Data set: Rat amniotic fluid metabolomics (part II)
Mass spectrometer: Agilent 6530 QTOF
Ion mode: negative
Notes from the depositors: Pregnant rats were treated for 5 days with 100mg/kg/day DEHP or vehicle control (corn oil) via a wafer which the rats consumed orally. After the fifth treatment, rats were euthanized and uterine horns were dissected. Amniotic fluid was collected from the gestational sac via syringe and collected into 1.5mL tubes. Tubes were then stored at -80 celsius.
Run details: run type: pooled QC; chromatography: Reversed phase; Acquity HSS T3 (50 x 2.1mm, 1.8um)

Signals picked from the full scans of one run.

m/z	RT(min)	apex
764.610	22.84	3.2e3
531.367	22.84	2.9e3
387.205	22.84	2.6e3
269.247	22.84	2.6e3
653.397	22.84	2.5e3
669.426	22.84	2.4e3
195.854	22.84	2.4e3
99.926	22.84	2.3e3
668.413	22.84	2.3e3
354.160	22.84	2.1e3
728.391	22.84	2.0e3
457.323	22.84	2.0e3
142.929	22.84	1.8e3
419.161	22.84	1.7e3
829.557	22.84	1.5e3
503.349	22.85	6.0e3
550.298	22.85	4.0e3
153.868	22.85	3.4e3
115.921	22.85	3.0e3
726.388	22.85	3.0e3
448.151	22.85	2.6e3
530.279	22.85	2.6e3
508.125	22.85	1.8e3
567.301	22.85	4.5e3
155.865	22.85	2.4e3
386.192	22.85	2.1e3
589.283	22.85	1.9e3
761.556	22.85	1.6e3
453.178	22.86	2.8e3
464.180	22.86	2.4e3
445.207	22.86	1.8e3
393.138	22.87	2.3e3
614.449	22.89	5.0e3
673.392	22.89	1.6e3
416.143	22.90	4.4e3
407.347	22.90	4.3e3
711.461	22.90	2.2e3
353.200	22.90	2.0e3
496.124	22.90	1.9e3
656.400	22.90	1.8e3
931.657	22.90	1.8e3
749.468	22.90	1.7e3
667.504	22.90	1.6e3
686.409	22.90	1.5e3
460.343	22.90	1.4e3
442.094	22.90	1.1e4
469.353	22.90	1.1e4
117.929	22.90	9.3e3
355.266	22.90	8.5e3
417.223	22.90	7.0e3
533.388	22.90	6.8e3
587.472	22.90	6.7e3
379.178	22.90	5.8e3
547.434	22.90	5.6e3
413.362	22.90	5.4e3
665.428	22.90	5.4e3
398.158	22.90	5.1e3
215.033	22.90	5.0e3
535.400	22.90	4.6e3
325.185	22.90	3.9e3
704.427	22.90	3.9e3
458.152	22.90	3.3e3
439.345	22.90	3.1e3
655.407	22.90	3.1e3
705.432	22.90	3.0e3
451.357	22.90	3.0e3
110.976	22.90	2.9e3
657.403	22.90	2.8e3
583.451	22.90	2.7e3
397.195	22.90	2.6e3
457.328	22.90	2.5e3
610.472	22.90	2.4e3
581.436	22.90	2.3e3
321.225	22.90	2.3e3
957.709	22.90	2.3e3
707.460	22.90	2.2e3
605.448	22.90	2.1e3
431.334	22.90	2.1e3
929.642	22.90	2.1e3
778.510	22.90	1.9e3
721.457	22.90	1.8e3
462.350	22.90	1.8e3
396.199	22.90	1.8e3
401.332	22.90	1.8e3
588.442	22.90	1.7e3
706.426	22.90	1.5e3
615.496	22.91	9.8e3
193.857	22.91	7.2e3
951.691	22.91	6.9e3
523.433	22.91	6.6e3
889.722	22.91	6.4e3
545.421	22.91	6.2e3
403.308	22.91	5.5e3
543.405	22.91	5.2e3
444.168	22.91	5.1e3
114.934	22.91	4.9e3
468.182	22.91	4.9e3
549.448	22.91	4.9e3
410.177	22.91	4.8e3
607.459	22.91	4.7e3
639.551	22.91	4.0e3
644.436	22.91	3.0e3
926.697	22.91	2.8e3
195.853	22.91	2.7e3
419.333	22.91	2.5e3
179.056	22.91	2.4e3
863.561	22.91	2.4e3
464.341	22.91	2.2e3
645.444	22.91	2.2e3
685.422	22.91	2.1e3
579.445	22.91	2.0e3
412.202	22.91	1.9e3
835.539	22.91	1.9e3
727.606	22.91	1.8e3
899.675	22.91	1.6e3
342.210	22.91	1.6e3
969.672	22.91	1.5e3
449.164	22.91	1.5e3
402.327	22.91	1.5e3
191.860	22.92	8.7e3
426.171	22.92	8.1e3
752.407	22.92	4.0e3
715.447	22.92	3.6e3
446.086	22.92	3.3e3
710.461	22.92	3.0e3
380.172	22.92	2.8e3
643.444	22.92	2.2e3
217.030	22.92	1.9e3
529.363	22.92	1.8e3
436.176	22.92	1.6e3
637.423	22.92	1.6e3
502.174	22.93	3.6e3
754.408	22.93	2.8e3
748.455	22.93	2.6e3
411.118	22.93	2.4e3
407.191	22.93	2.4e3
407.123	22.93	2.1e3
496.119	22.93	2.1e3
530.283	22.93	1.6e3
712.449	22.93	1.5e3
656.409	22.93	1.5e3
411.203	22.94	9.0e3
441.394	22.94	7.4e3
450.165	22.94	4.4e3
435.182	22.94	3.6e3
696.439	22.94	3.4e3
635.492	22.94	3.3e3
368.245	22.94	2.5e3
297.243	22.94	1.9e3
431.186	22.95	5.3e3
399.251	22.95	3.4e3
452.165	22.95	1.6e3
479.194	22.95	3.2e3
421.154	22.95	1.9e3
429.180	22.96	4.0e3
494.393	22.97	9.0e3
393.290	22.97	3.8e3
487.325	22.97	3.6e3
513.281	22.97	2.5e3
568.363	22.97	1.5e3
337.236	22.99	3.3e3
248.966	22.99	1.6e3
399.206	23.00	2.7e3
315.253	23.00	2.5e3
388.148	23.00	1.9e3
343.241	23.01	3.6e3
421.365	23.01	3.3e3
375.252	23.01	3.3e3
653.555	23.01	2.1e3
437.217	23.01	2.1e3
543.401	23.01	1.6e3
455.198	23.01	1.6e3
541.391	23.02	2.3e3
651.429	23.02	1.5e3
686.383	23.03	1.8e3
667.399	23.04	1.9e3
676.404	23.05	8.4e3
677.426	23.05	6.9e3
619.327	23.05	2.8e3
674.402	23.05	2.3e3
508.291	23.05	1.8e3
617.316	23.05	1.6e3
713.383	23.05	1.5e3
618.324	23.05	1.5e3
905.655	23.06	5.3e3
145.925	23.06	4.5e3
564.432	23.06	4.2e3
529.369	23.06	3.7e3
441.358	23.06	3.6e3
457.342	23.06	2.8e3
745.419	23.06	2.5e3
647.484	23.06	2.3e3
602.328	23.06	1.9e3
419.317	23.06	1.8e3
689.492	23.06	1.7e3
349.242	23.06	1.4e3
543.405	23.07	1.0e4
587.433	23.07	1.0e4
525.445	23.07	9.1e3
603.461	23.07	8.0e3
533.406	23.07	8.0e3
527.430	23.07	8.0e3
561.423	23.07	7.7e3
98.939	23.07	7.4e3
283.109	23.07	7.2e3
485.343	23.07	6.7e3
277.145	23.07	6.7e3
489.361	23.07	6.6e3
621.484	23.07	6.3e3
507.399	23.07	5.8e3
555.387	23.07	5.2e3
498.398	23.07	4.8e3
608.471	23.07	4.1e3
483.353	23.07	4.1e3
325.185	23.07	4.1e3
601.451	23.07	3.1e3
585.419	23.07	3.1e3
707.472	23.07	2.9e3
179.056	23.07	2.5e3
637.487	23.07	2.5e3
699.410	23.07	2.3e3
331.246	23.07	2.1e3
363.249	23.07	2.0e3
797.583	23.07	1.9e3
888.572	23.07	1.7e3
705.492	23.07	1.6e3
723.467	23.07	1.6e3
323.205	23.07	1.4e3
215.032	23.08	1.1e4
409.367	23.08	8.2e3
163.897	23.08	6.1e3
683.448	23.08	5.2e3
173.927	23.08	5.1e3
557.395	23.08	4.9e3
129.937	23.08	4.4e3
217.031	23.08	3.5e3
625.485	23.08	3.1e3
631.470	23.08	3.0e3
162.839	23.08	2.4e3
160.841	23.08	2.2e3
165.895	23.08	2.2e3
397.230	23.08	2.1e3
251.092	23.08	1.9e3
560.411	23.08	1.8e3
323.199	23.08	1.7e3
733.482	23.08	1.6e3
600.456	23.08	1.6e3
121.905	23.08	1.6e3
718.355	23.08	1.5e3
353.210	23.08	1.5e3
128.949	23.09	9.0e3
603.457	23.09	7.0e3
701.473	23.09	5.0e3
119.908	23.09	4.6e3
685.380	23.09	4.3e3
685.460	23.09	3.8e3
907.666	23.09	3.8e3
682.384	23.09	2.3e3
832.531	23.09	2.2e3
110.977	23.09	1.9e3
135.897	23.09	1.9e3
531.385	23.10	8.5e3
842.553	23.10	7.3e3
679.438	23.10	5.3e3
688.399	23.10	4.5e3
692.401	23.10	3.6e3
621.343	23.10	3.4e3
645.349	23.10	3.0e3
712.380	23.10	2.7e3
620.325	23.10	1.8e3
616.304	23.10	1.6e3
715.387	23.10	1.5e3
833.546	23.10	1.5e3
690.414	23.10	5.0e3
691.406	23.10	4.1e3
689.392	23.10	3.6e3
578.329	23.10	3.3e3
675.403	23.10	3.1e3
622.348	23.10	3.0e3
714.393	23.10	2.5e3
614.310	23.10	1.6e3
439.376	23.11	3.8e3
622.355	23.11	2.9e3
601.321	23.11	2.2e3
747.436	23.11	2.1e3
333.279	23.14	2.5e3
840.540	23.15	2.5e3
917.706	23.16	1.8e3
935.687	23.16	1.5e3
419.239	23.16	6.6e3
684.451	23.16	1.9e3
381.252	23.16	1.7e3
889.754	23.17	9.2e3
666.453	23.17	8.9e3
428.188	23.17	8.5e3
440.156	23.17	8.2e3
657.503	23.17	7.8e3
444.109	23.17	7.7e3
446.104	23.17	7.4e3
191.860	23.17	7.4e3
567.528	23.17	7.2e3
193.857	23.17	6.8e3
907.726	23.17	6.6e3
446.188	23.17	5.7e3
957.743	23.17	5.0e3
136.892	23.17	4.6e3
418.159	23.17	4.6e3
669.459	23.17	4.5e3
400.173	23.17	4.3e3
411.139	23.17	4.3e3
719.477	23.17	4.1e3
659.436	23.17	4.1e3
153.868	23.17	3.5e3
460.171	23.17	3.5e3
381.194	23.17	3.4e3
895.768	23.17	3.3e3
293.179	23.17	3.3e3
437.198	23.17	3.1e3
709.466	23.17	3.1e3
470.197	23.17	2.9e3
708.461	23.17	2.9e3
423.217	23.17	2.8e3
382.189	23.17	2.7e3
409.137	23.17	2.7e3
155.865	23.17	2.5e3
648.464	23.17	2.5e3
195.854	23.17	2.4e3
448.184	23.17	2.3e3
448.103	23.17	2.3e3
419.162	23.17	2.2e3
420.159	23.17	2.1e3
379.257	23.17	2.0e3
498.139	23.17	1.9e3
725.487	23.17	1.8e3
481.327	23.17	1.7e3
461.167	23.17	1.7e3
647.473	23.17	1.5e3
463.007	23.17	1.5e3
963.747	23.17	1.5e3
462.168	23.17	1.5e3
311.324	23.17	1.5e3
447.360	23.18	6.5e3
661.431	23.18	2.9e3
413.219	23.19	1.1e4
398.215	23.19	2.6e3
481.211	23.20	3.7e3
835.550	23.20	1.9e3
456.218	23.21	9.3e3
412.192	23.21	7.0e3
431.195	23.21	6.0e3
397.332	23.21	5.9e3
423.162	23.21	2.6e3
904.505	23.21	2.5e3
808.527	23.22	1.1e4
643.278	23.22	7.7e3
583.256	23.22	6.9e3
581.240	23.22	6.5e3
887.552	23.22	5.9e3
297.125	23.22	3.3e3
948.513	23.22	2.9e3
577.373	23.22	2.7e3
423.383	23.22	2.3e3
605.238	23.22	1.9e3
876.520	23.22	1.9e3
690.415	23.22	1.8e3
599.291	23.22	1.5e3
518.393	23.22	1.4e3
615.201	23.23	4.0e3
132.868	23.23	2.4e3
954.532	23.23	2.1e3
253.134	23.23	1.6e3
372.303	23.24	2.7e3
359.295	23.25	5.7e3
377.267	23.25	5.4e3
134.891	23.25	4.7e3
457.217	23.25	4.1e3
345.257	23.25	3.5e3
438.207	23.25	3.4e3
778.503	23.25	3.0e3
409.206	23.25	2.5e3
447.183	23.25	2.1e3
720.499	23.25	1.9e3
347.263	23.25	1.6e3
746.514	23.25	1.5e3
507.225	23.25	1.5e3
691.501	23.26	6.4e3
482.234	23.26	5.5e3
721.499	23.26	1.5e3
496.215	23.26	1.5e3
447.349	23.26	5.0e3
523.432	23.26	3.6e3
453.394	23.26	3.6e3
856.527	23.26	3.5e3
934.542	23.26	2.8e3
477.394	23.27	4.9e3
411.383	23.27	4.4e3
515.409	23.27	4.0e3
567.461	23.27	1.8e3
409.363	23.27	1.6e3
832.528	23.28	4.6e3
